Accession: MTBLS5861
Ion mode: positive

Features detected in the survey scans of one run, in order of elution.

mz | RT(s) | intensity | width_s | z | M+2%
1011.827 | 800 | 1.1e5 | 13 | 1 | 25
306.281 | 800 | 7.3e4 | 10 | - | -
868.740 | 800 | 6.7e4 | 8 | 1 | -
736.686 | 800 | 6.3e4 | 8 | 1 | -
626.592 | 800 | 5.4e4 | 10 | 1 | -
617.445 | 800 | 5.1e4 | 17 | 1 | -
839.705 | 800 | 4.7e4 | 12 | 1 | 31
1129.834 | 800 | 4.5e4 | 13 | 1 | -
1205.887 | 800 | 4.1e4 | 10 | 1 | 43
1052.780 | 800 | 3.9e4 | 10 | 1 | -
641.575 | 800 | 3.1e4 | 12 | - | -
423.386 | 800 | 2.9e4 | 18 | - | -
633.601 | 800 | 2.7e4 | 17 | - | -
1014.761 | 800 | 2.3e4 | 15 | 1 | -
630.621 | 801 | 1.6e5 | 10 | - | -
792.748 | 801 | 1.5e5 | 10 | 1 | -
636.632 | 801 | 1.0e5 | 10 | - | -
766.659 | 801 | 8.4e4 | 8 | 1 | 21
643.593 | 801 | 7.8e4 | 12 | - | -
550.523 | 801 | 5.1e4 | 13 | - | -
827.703 | 801 | 4.4e4 | 13 | - | -
810.685 | 801 | 4.4e4 | 10 | 1 | 36
559.476 | 801 | 3.7e4 | 10 | - | -
874.750 | 801 | 2.6e4 | 8 | - | -
610.593 | 801 | 2.5e4 | 12 | - | -
816.702 | 803 | 1.7e5 | 10 | 1 | -
748.834 | 803 | 1.3e5 | 13 | 1 | -
748.927 | 803 | 6.3e4 | 7 | 1 | -
604.535 | 803 | 5.1e4 | 10 | 1 | -
990.741 | 803 | 4.2e4 | 15 | 1 | -
599.507 | 803 | 2.5e4 | 8 | - | -
694.638 | 803 | 2.5e4 | 10 | - | -
510.526 | 803 | 2.3e4 | 7 | - | -
518.496 | 805 | 1.8e5 | 8 | 1 | -
943.918 | 805 | 1.3e5 | 5 | - | -
1020.752 | 805 | 6.3e4 | 8 | 1 | -
565.558 | 805 | 6.3e4 | 8 | 1 | -
551.513 | 805 | 5.0e4 | 7 | - | -
712.649 | 805 | 5.0e4 | 8 | 1 | -
760.516 | 805 | 3.9e4 | 8 | - | -
533.528 | 805 | 3.6e4 | 15 | - | -
500.485 | 805 | 3.1e4 | 8 | - | -
748.960 | 805 | 2.6e4 | 10 | 2 | -
922.715 | 806 | 1.6e5 | 7 | 1 | -
595.559 | 806 | 9.1e4 | 8 | 1 | -
796.671 | 806 | 7.9e4 | 8 | 1 | 25
640.696 | 806 | 7.5e4 | 7 | - | -
1173.859 | 806 | 6.8e4 | 8 | 1 | 40
491.485 | 806 | 6.6e4 | 7 | 1 | -
808.671 | 806 | 3.8e4 | 8 | - | -
557.550 | 806 | 3.1e4 | 25 | - | -
793.616 | 806 | 2.8e4 | 13 | - | -
859.730 | 806 | 2.5e4 | 17 | - | -
662.612 | 806 | 2.3e4 | 7 | - | -
732.726 | 808 | 6.9e4 | 8 | 1 | -
1044.751 | 808 | 5.0e4 | 13 | 1 | -
1080.821 | 808 | 4.3e4 | 11 | 1 | -
846.706 | 810 | 1.9e5 | 10 | 1 | 18
521.608 | 810 | 1.4e5 | 10 | - | -
1022.855 | 810 | 1.0e5 | 10 | 1 | 25
1004.754 | 810 | 8.9e4 | 13 | 1 | 21
763.545 | 810 | 8.8e4 | 10 | 1 | -
763.453 | 810 | 7.9e4 | 10 | 1 | -
763.644 | 810 | 7.7e4 | 10 | 3 | -
763.520 | 810 | 7.5e4 | 10 | 1 | -
521.130 | 810 | 7.5e4 | 10 | - | -
521.181 | 810 | 7.4e4 | 10 | - | -
763.420 | 810 | 6.6e4 | 10 | 1 | -
521.103 | 810 | 6.6e4 | 10 | 1 | -
1022.899 | 810 | 6.6e4 | 8 | 1 | -
590.590 | 810 | 6.5e4 | 11 | 1 | -
521.157 | 810 | 6.3e4 | 8 | - | -
521.050 | 810 | 6.2e4 | 8 | - | -
521.076 | 810 | 6.1e4 | 10 | - | -
763.358 | 810 | 6.1e4 | 10 | 1 | -
763.389 | 810 | 5.9e4 | 10 | 1 | -
521.261 | 810 | 5.7e4 | 10 | 1 | -
763.676 | 810 | 5.4e4 | 8 | 3 | -
762.532 | 810 | 5.3e4 | 10 | - | -
521.023 | 810 | 5.0e4 | 10 | - | -
764.620 | 810 | 5.0e4 | 8 | 1 | -
764.651 | 810 | 4.9e4 | 10 | 1 | -
521.232 | 810 | 4.9e4 | 10 | - | -
763.323 | 810 | 4.9e4 | 10 | 1 | -
828.700 | 810 | 4.5e4 | 18 | 1 | -
520.996 | 810 | 4.4e4 | 10 | 1 | -
522.154 | 810 | 4.4e4 | 6 | - | -
522.184 | 810 | 4.3e4 | 10 | - | -
764.166 | 810 | 4.3e4 | 8 | - | -
522.128 | 810 | 4.2e4 | 10 | - | -
764.683 | 810 | 4.2e4 | 8 | - | -
520.968 | 810 | 4.2e4 | 10 | 2 | -
598.559 | 810 | 4.2e4 | 13 | - | -
764.490 | 810 | 4.0e4 | 8 | - | -
764.073 | 810 | 4.0e4 | 6 | - | -
522.073 | 810 | 4.0e4 | 8 | - | -
764.199 | 810 | 3.5e4 | 6 | - | -
764.262 | 810 | 3.4e4 | 8 | 3 | -
764.230 | 810 | 3.3e4 | 6 | - | -
780.542 | 810 | 3.2e4 | 13 | 1 | -
522.233 | 810 | 3.1e4 | 6 | - | -
261.038 | 810 | 2.8e4 | 15 | - | -
522.045 | 810 | 2.7e4 | 6 | - | -
763.584 | 811 | 9.5e4 | 8 | 1 | -
860.717 | 811 | 8.9e4 | 18 | 1 | 18
763.485 | 811 | 7.8e4 | 10 | 2 | -
521.211 | 811 | 7.4e4 | 8 | 2 | -
532.516 | 811 | 6.4e4 | 26 | 1 | -
870.662 | 811 | 5.8e4 | 8 | - | -
774.738 | 811 | 5.6e4 | 16 | 1 | -
763.289 | 811 | 5.4e4 | 10 | 1 | -
521.312 | 811 | 4.5e4 | 10 | - | -
521.340 | 811 | 4.0e4 | 6 | - | -
521.287 | 811 | 3.9e4 | 10 | - | -
1016.757 | 811 | 3.5e4 | 10 | 1 | -
617.609 | 811 | 3.5e4 | 18 | - | -
466.501 | 811 | 3.2e4 | 10 | - | -
568.569 | 813 | 1.4e5 | 8 | 1 | -
871.659 | 813 | 1.2e5 | 7 | 1 | -
831.705 | 813 | 9.8e4 | 10 | - | -
758.742 | 813 | 7.8e4 | 10 | 1 | -
871.698 | 813 | 6.8e4 | 12 | 1 | -
763.610 | 813 | 5.1e4 | 10 | 2 | -
454.295 | 813 | 3.6e4 | 8 | - | -
533.257 | 813 | 2.9e4 | 8 | - | -
776.657 | 815 | 4.1e4 | 13 | - | -
573.559 | 815 | 3.7e4 | 13 | - | -
482.326 | 815 | 3.3e4 | 7 | - | -
616.570 | 815 | 2.3e4 | 12 | - | -
777.930 | 816 | 1.9e5 | 7 | - | -
534.702 | 816 | 1.7e5 | 10 | - | -
803.703 | 816 | 1.6e5 | 8 | 1 | 18
600.642 | 816 | 1.0e5 | 7 | 1 | -
776.993 | 816 | 9.9e4 | 7 | 1 | -
534.728 | 816 | 8.1e4 | 8 | 2 | -
657.623 | 816 | 6.6e4 | 7 | - | -
600.675 | 816 | 6.2e4 | 7 | - | -
1039.855 | 816 | 6.0e4 | 12 | 1 | -
1036.872 | 816 | 5.2e4 | 8 | 1 | -
1018.772 | 816 | 5.2e4 | 10 | 1 | -
726.663 | 816 | 5.0e4 | 10 | 1 | -
777.570 | 816 | 4.8e4 | 8 | 1 | -
451.417 | 816 | 4.5e4 | 17 | - | -
777.508 | 816 | 4.5e4 | 10 | - | -
777.542 | 816 | 4.4e4 | 10 | - | -
777.606 | 816 | 4.2e4 | 10 | - | -
777.475 | 816 | 3.9e4 | 7 | - | -
535.154 | 816 | 3.7e4 | 7 | - | -
780.666 | 816 | 3.6e4 | 20 | 1 | -
535.206 | 816 | 3.5e4 | 7 | - | -
777.443 | 816 | 3.5e4 | 7 | - | -
776.548 | 816 | 3.5e4 | 8 | - | -
1036.915 | 816 | 3.3e4 | 7 | - | -
535.126 | 816 | 3.3e4 | 7 | - | -
777.411 | 816 | 3.3e4 | 7 | - | -
535.100 | 816 | 3.2e4 | 7 | - | -
535.286 | 816 | 3.2e4 | 8 | - | -
778.128 | 816 | 3.1e4 | 7 | 2 | -
534.990 | 816 | 2.9e4 | 7 | - | -
535.018 | 816 | 2.6e4 | 7 | - | -
777.345 | 816 | 2.6e4 | 7 | - | -
794.557 | 816 | 2.3e4 | 7 | - | -
1157.860 | 816 | 2.3e4 | 7 | - | -
746.742 | 818 | 1.8e5 | 7 | 1 | -
810.685 | 818 | 1.6e5 | 8 | 1 | 21
610.617 | 818 | 6.3e4 | 10 | 1 | -
784.757 | 818 | 6.0e4 | 10 | 1 | -
778.668 | 818 | 5.3e4 | 8 | - | -
841.719 | 818 | 4.9e4 | 10 | 1 | -
612.578 | 818 | 4.8e4 | 25 | - | -
655.580 | 818 | 4.6e4 | 10 | - | -
535.073 | 818 | 3.6e4 | 7 | - | -
777.311 | 818 | 3.1e4 | 7 | - | -
626.593 | 820 | 1.5e5 | 10 | - | -
802.768 | 820 | 5.5e4 | 12 | 1 | -
1201.889 | 820 | 3.9e4 | 8 | 1 | -
1058.765 | 820 | 3.9e4 | 12 | 1 | -
634.617 | 821 | 1.8e5 | 10 | 1 | -
666.714 | 821 | 1.3e5 | 8 | 1 | -
612.610 | 821 | 1.1e5 | 8 | 1 | -
586.595 | 821 | 8.8e4 | 8 | 1 | -
264.270 | 821 | 8.6e4 | 17 | - | -
593.278 | 821 | 7.3e4 | 10 | 1 | -
666.748 | 821 | 7.0e4 | 7 | - | -
282.280 | 821 | 6.8e4 | 28 | - | -
685.364 | 821 | 5.0e4 | 7 | - | -
685.422 | 821 | 4.9e4 | 7 | - | -
772.757 | 821 | 4.8e4 | 7 | - | -
870.698 | 821 | 4.4e4 | 10 | - | -
766.766 | 821 | 3.9e4 | 7 | - | -
575.507 | 821 | 3.5e4 | 21 | - | -
685.604 | 821 | 3.4e4 | 12 | - | -
492.552 | 821 | 3.2e4 | 20 | - | -
632.506 | 823 | 1.9e5 | 8 | 1 | -
652.603 | 823 | 1.7e5 | 7 | - | -
678.643 | 823 | 1.1e5 | 10 | 1 | -
821.523 | 823 | 9.3e4 | 20 | 1 | -
794.690 | 823 | 7.2e4 | 8 | 1 | -
646.616 | 823 | 6.7e4 | 46 | 1 | -
706.636 | 823 | 5.2e4 | 8 | 1 | -
877.741 | 823 | 5.1e4 | 10 | 1 | 70
618.549 | 823 | 4.1e4 | 13 | 1 | -
631.497 | 823 | 3.2e4 | 12 | - | -
589.562 | 823 | 2.7e4 | 17 | - | -
658.589 | 823 | 2.6e4 | 7 | - | -
469.295 | 823 | 2.5e4 | 17 | - | -
838.789 | 823 | 2.5e4 | 7 | - | -
720.690 | 824 | 1.3e5 | 13 | - | -
645.477 | 824 | 9.0e4 | 45 | - | -
177.055 | 824 | 8.1e4 | 64 | - | -
864.504 | 824 | 6.9e4 | 15 | 1 | -
613.579 | 824 | 6.3e4 | 13 | - | -
632.566 | 824 | 6.1e4 | 13 | - | -
808.780 | 824 | 5.4e4 | 12 | 1 | 40
911.738 | 824 | 5.0e4 | 12 | 1 | -
779.659 | 824 | 4.6e4 | 20 | - | -
820.715 | 824 | 4.1e4 | 10 | - | -
543.561 | 824 | 2.9e4 | 15 | - | -
667.581 | 824 | 2.3e4 | 8 | - | -
816.781 | 824 | 2.3e4 | 10 | - | -
604.473 | 824 | 2.3e4 | 8 | - | -
861.745 | 826 | 1.8e5 | 8 | 1 | 18
898.694 | 826 | 8.7e4 | 10 | 1 | -
647.467 | 826 | 4.2e4 | 7 | - | -
310.312 | 826 | 4.1e4 | 27 | - | -
591.538 | 826 | 3.9e4 | 8 | - | -
691.647 | 826 | 3.8e4 | 10 | - | -
517.545 | 826 | 3.6e4 | 15 | - | -
464.316 | 826 | 3.2e4 | 32 | - | -
824.701 | 826 | 3.2e4 | 10 | 1 | 63
768.763 | 826 | 2.7e4 | 7 | - | -
769.757 | 826 | 2.6e4 | 7 | - | -
368.390 | 826 | 2.5e4 | 18 | - | -
587.506 | 826 | 2.3e4 | 8 | - | -
874.737 | 828 | 1.5e5 | 10 | 1 | 22
804.784 | 828 | 1.2e5 | 12 | 1 | -
1165.999 | 828 | 1.2e5 | 8 | 1 | 35
780.783 | 828 | 6.4e4 | 7 | 1 | -
804.689 | 828 | 6.4e4 | 8 | 1 | -
653.627 | 828 | 4.8e4 | 13 | - | -
454.295 | 828 | 4.6e4 | 8 | - | -
506.532 | 828 | 4.6e4 | 17 | 1 | -
896.723 | 828 | 4.5e4 | 8 | 1 | -
856.728 | 828 | 3.9e4 | 12 | 1 | -
482.326 | 828 | 3.8e4 | 7 | - | -
384.384 | 828 | 3.1e4 | 13 | - | -
517.503 | 829 | 1.6e5 | 12 | 1 | -
812.789 | 829 | 1.5e5 | 7 | 1 | -
698.742 | 829 | 1.4e5 | 8 | 1 | -
644.637 | 829 | 1.3e5 | 12 | 1 | -
660.638 | 829 | 9.7e4 | 10 | - | -
830.716 | 829 | 9.2e4 | 12 | - | -
829.717 | 829 | 8.6e4 | 12 | - | -
627.596 | 829 | 8.1e4 | 22 | - | -
698.778 | 829 | 8.1e4 | 7 | - | -
858.742 | 829 | 6.8e4 | 8 | - | -
806.797 | 829 | 6.6e4 | 10 | 1 | -
565.558 | 829 | 6.2e4 | 10 | - | -
859.740 | 829 | 6.2e4 | 8 | - | -
562.559 | 829 | 6.2e4 | 12 | - | -
659.468 | 829 | 5.6e4 | 8 | - | -
716.466 | 829 | 4.9e4 | 13 | 1 | -
563.556 | 829 | 4.4e4 | 12 | - | -
501.506 | 829 | 4.4e4 | 7 | - | -
585.491 | 829 | 3.9e4 | 7 | - | -
547.565 | 829 | 3.6e4 | 18 | - | -
574.560 | 829 | 3.6e4 | 28 | - | -
561.528 | 829 | 3.4e4 | 23 | - | -
530.535 | 829 | 3.3e4 | 20 | - | -
630.491 | 829 | 3.3e4 | 7 | - | -
719.689 | 829 | 2.9e4 | 10 | - | -
529.548 | 829 | 2.7e4 | 7 | - | -
495.311 | 829 | 2.7e4 | 12 | - | -
720.650 | 829 | 2.6e4 | 7 | - | -
558.563 | 829 | 2.5e4 | 13 | - | -
576.576 | 829 | 2.3e4 | 15 | - | -
774.773 | 831 | 1.8e5 | 8 | 1 | -
436.490 | 831 | 1.4e5 | 17 | 1 | -
591.574 | 831 | 1.3e5 | 8 | 1 | -
738.700 | 831 | 1.2e5 | 27 | - | -
831.731 | 831 | 1.0e5 | 7 | 1 | 29
639.587 | 831 | 8.1e4 | 10 | - | -
367.325 | 831 | 6.7e4 | 8 | - | -
494.532 | 831 | 6.5e4 | 10 | - | -
608.636 | 831 | 6.5e4 | 7 | - | -
554.518 | 831 | 6.4e4 | 13 | 1 | -
523.496 | 831 | 5.5e4 | 8 | - | -
644.601 | 831 | 5.3e4 | 13 | 1 | -
830.799 | 831 | 4.8e4 | 8 | - | -
617.591 | 831 | 4.2e4 | 13 | - | -
572.579 | 831 | 4.0e4 | 8 | - | -
545.547 | 831 | 3.6e4 | 15 | - | -
603.539 | 831 | 3.6e4 | 23 | - | -
559.558 | 831 | 3.5e4 | 13 | - | -
605.554 | 831 | 3.2e4 | 30 | - | -
573.577 | 831 | 2.8e4 | 8 | - | -
560.553 | 831 | 2.6e4 | 18 | - | -
465.469 | 831 | 2.3e4 | 7 | - | -
766.644 | 831 | 2.3e4 | 12 | - | -
628.675 | 833 | 1.3e5 | 7 | - | -
369.352 | 833 | 1.1e5 | 15 | 1 | -
682.746 | 833 | 1.1e5 | 7 | - | -
800.789 | 833 | 9.8e4 | 8 | 1 | -
742.693 | 833 | 7.1e4 | 12 | 1 | 32
628.709 | 833 | 7.1e4 | 7 | - | -
838.717 | 833 | 6.8e4 | 8 | 1 | -
846.493 | 833 | 5.5e4 | 10 | 1 | -
542.522 | 833 | 5.2e4 | 15 | 1 | -
846.699 | 833 | 5.2e4 | 7 | - | -
706.674 | 833 | 5.0e4 | 18 | - | -
522.492 | 833 | 4.2e4 | 8 | - | -
796.743 | 833 | 3.8e4 | 13 | 1 | -
505.501 | 833 | 3.7e4 | 12 | - | -
544.550 | 833 | 2.7e4 | 52 | - | -
582.552 | 833 | 2.6e4 | 13 | - | -
497.326 | 833 | 2.5e4 | 20 | - | -
632.707 | 835 | 1.3e5 | 7 | 1 | -
674.648 | 835 | 6.3e4 | 22 | 1 | -
575.533 | 835 | 5.3e4 | 12 | 1 | -
568.534 | 835 | 4.8e4 | 17 | 1 | -
673.488 | 835 | 4.1e4 | 15 | - | -
707.676 | 835 | 4.1e4 | 17 | - | -
898.729 | 835 | 3.9e4 | 8 | - | -
602.625 | 835 | 3.3e4 | 7 | - | -
673.639 | 835 | 3.1e4 | 38 | - | -
734.667 | 835 | 3.1e4 | 7 | - | -
616.571 | 835 | 2.8e4 | 8 | - | -
861.681 | 835 | 2.6e4 | 7 | - | -
504.519 | 835 | 2.5e4 | 10 | - | -
853.733 | 835 | 2.4e4 | 7 | - | -
712.794 | 836 | 1.1e5 | 8 | 1 | -
939.769 | 836 | 9.8e4 | 8 | 1 | 27
724.685 | 836 | 8.0e4 | 17 | 1 | -
632.740 | 836 | 7.2e4 | 7 | - | -
734.705 | 836 | 5.3e4 | 12 | 1 | -
349.275 | 836 | 4.2e4 | 20 | - | -
832.814 | 836 | 3.6e4 | 12 | - | -
492.482 | 836 | 3.5e4 | 18 | - | -
881.741 | 836 | 2.6e4 | 12 | - | -
845.750 | 838 | 1.5e5 | 10 | 1 | 21
926.728 | 838 | 5.4e4 | 18 | 1 | -
478.501 | 838 | 3.8e4 | 13 | - | -
822.725 | 838 | 3.7e4 | 12 | - | -
572.489 | 838 | 3.7e4 | 8 | - | -
610.617 | 838 | 3.4e4 | 7 | - | -
810.760 | 838 | 3.2e4 | 12 | 1 | -
951.804 | 838 | 2.5e4 | 10 | - | -
556.533 | 840 | 1.8e5 | 18 | 1 | 14
539.670 | 840 | 1.1e5 | 8 | - | -
652.734 | 840 | 8.8e4 | 7 | 1 | -
969.810 | 840 | 7.1e4 | 18 | 1 | -
721.694 | 840 | 6.8e4 | 12 | - | -
1194.030 | 840 | 5.9e4 | 10 | - | -
652.768 | 840 | 5.6e4 | 7 | - | -
584.578 | 840 | 4.9e4 | 8 | 1 | -
539.151 | 840 | 4.4e4 | 13 | - | -
539.233 | 840 | 3.9e4 | 13 | - | -
539.070 | 840 | 3.9e4 | 10 | - | -
539.179 | 840 | 3.8e4 | 13 | - | -
539.203 | 840 | 3.7e4 | 13 | - | -
539.123 | 840 | 3.5e4 | 13 | - | -
539.097 | 840 | 3.3e4 | 13 | - | -
718.674 | 840 | 3.1e4 | 25 | - | -
565.543 | 840 | 3.0e4 | 18 | - | -
539.043 | 840 | 3.0e4 | 12 | - | -
539.255 | 840 | 2.8e4 | 12 | - | -
539.015 | 840 | 2.7e4 | 12 | - | -
540.186 | 840 | 2.4e4 | 10 | - | -
539.312 | 840 | 2.4e4 | 10 | - | -
550.522 | 841 | 1.6e5 | 17 | 1 | -
696.798 | 841 | 1.0e5 | 8 | - | -
538.724 | 841 | 1.0e5 | 10 | - | -
578.532 | 841 | 5.4e4 | 12 | - | -
687.499 | 841 | 3.7e4 | 15 | - | -
538.987 | 841 | 2.7e4 | 12 | - | -
506.496 | 843 | 1.9e5 | 18 | 1 | 9
628.640 | 843 | 1.7e5 | 7 | - | -
519.516 | 843 | 1.5e5 | 8 | - | -
708.690 | 843 | 1.3e5 | 18 | 1 | -
472.490 | 843 | 5.8e4 | 8 | - | -
326.307 | 843 | 5.5e4 | 17 | - | -
1244.977 | 843 | 5.3e4 | 8 | 1 | -
687.673 | 843 | 5.3e4 | 8 | - | -
832.721 | 843 | 4.4e4 | 10 | - | -
250.254 | 843 | 4.0e4 | 7 | - | -
778.735 | 843 | 3.4e4 | 12 | 1 | -
791.754 | 843 | 3.0e4 | 10 | - | -
707.708 | 843 | 2.9e4 | 8 | - | -
953.788 | 843 | 2.9e4 | 10 | 1 | -
539.475 | 843 | 2.4e4 | 13 | - | -
618.489 | 845 | 1.9e5 | 27 | 1 | -
874.524 | 845 | 1.6e5 | 12 | 1 | -
613.522 | 845 | 1.3e5 | 10 | 1 | 17
570.549 | 845 | 1.2e5 | 13 | 1 | -
552.634 | 845 | 1.1e5 | 18 | 1 | -
756.711 | 845 | 7.0e4 | 13 | 1 | 30
495.443 | 845 | 6.8e4 | 15 | 1 | -
636.500 | 845 | 6.7e4 | 13 | - | -
552.715 | 845 | 5.4e4 | 15 | - | -
646.480 | 845 | 4.9e4 | 43 | - | -
